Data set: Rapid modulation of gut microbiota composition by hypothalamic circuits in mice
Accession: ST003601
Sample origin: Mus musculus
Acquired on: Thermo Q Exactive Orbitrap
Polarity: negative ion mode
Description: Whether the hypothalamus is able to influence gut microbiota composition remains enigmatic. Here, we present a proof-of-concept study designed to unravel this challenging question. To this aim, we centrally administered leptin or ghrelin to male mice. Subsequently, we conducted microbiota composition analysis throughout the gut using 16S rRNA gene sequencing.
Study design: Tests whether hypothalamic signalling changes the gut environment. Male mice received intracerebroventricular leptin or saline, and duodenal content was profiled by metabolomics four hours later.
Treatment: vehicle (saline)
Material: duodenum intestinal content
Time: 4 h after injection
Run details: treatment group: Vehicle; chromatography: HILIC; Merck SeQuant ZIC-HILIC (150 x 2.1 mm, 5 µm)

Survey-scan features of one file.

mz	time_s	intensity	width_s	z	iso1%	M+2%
90.981	377	1.8e5	36	-	-	-
759.292	377	1.8e5	13	-	-	-
91.991	377	1.5e5	30	-	-	-
90.991	377	5.5e4	63	-	-	-
91.014	377	3.7e4	26	-	-	-
281.249	377	3.3e4	56	-	-	-
507.273	380	6.1e5	20	1	24	-
327.112	380	3.1e5	13	-	-	-
117.057	380	3.6e4	56	-	-	-
143.036	380	3.1e4	36	-	-	-
539.122	383	6.2e5	13	1	32	-
723.383	383	1.7e5	20	-	-	-
91.027	383	1.5e5	17	-	-	-
261.007	383	4.8e4	13	-	-	-
128.574	387	4.5e5	23	-	-	-
528.299	387	4.4e5	13	-	-	-
774.547	387	3.8e5	13	1	49	17
216.099	387	1.3e5	13	-	-	-
128.825	387	1.2e5	23	-	-	-
515.339	387	9.0e4	17	-	-	-
514.590	387	8.9e4	20	-	-	-
118.052	387	4.3e4	154	-	-	-
145.063	387	2.9e4	23	-	-	-
221.030	387	2.5e4	36	-	-	-
133.015	390	4.7e5	33	-	-	-
746.514	390	4.4e5	13	1	45	27
704.298	390	4.2e5	10	-	-	-
509.288	390	2.7e5	20	-	-	-
511.304	390	2.6e5	13	-	-	-
750.548	390	2.4e5	17	1	52	23
228.055	390	1.4e5	13	-	-	-
469.257	390	1.0e5	13	-	-	-
197.067	390	9.8e4	17	-	-	-
140.987	390	8.5e4	36	-	-	-
168.035	390	3.1e4	13	-	-	-
128.037	393	9.0e5	49	-	-	-
790.542	393	4.4e5	17	-	-	-
189.005	393	4.2e5	13	-	-	-
722.515	393	3.2e5	10	1	53	-
764.527	393	3.2e5	10	1	46	-
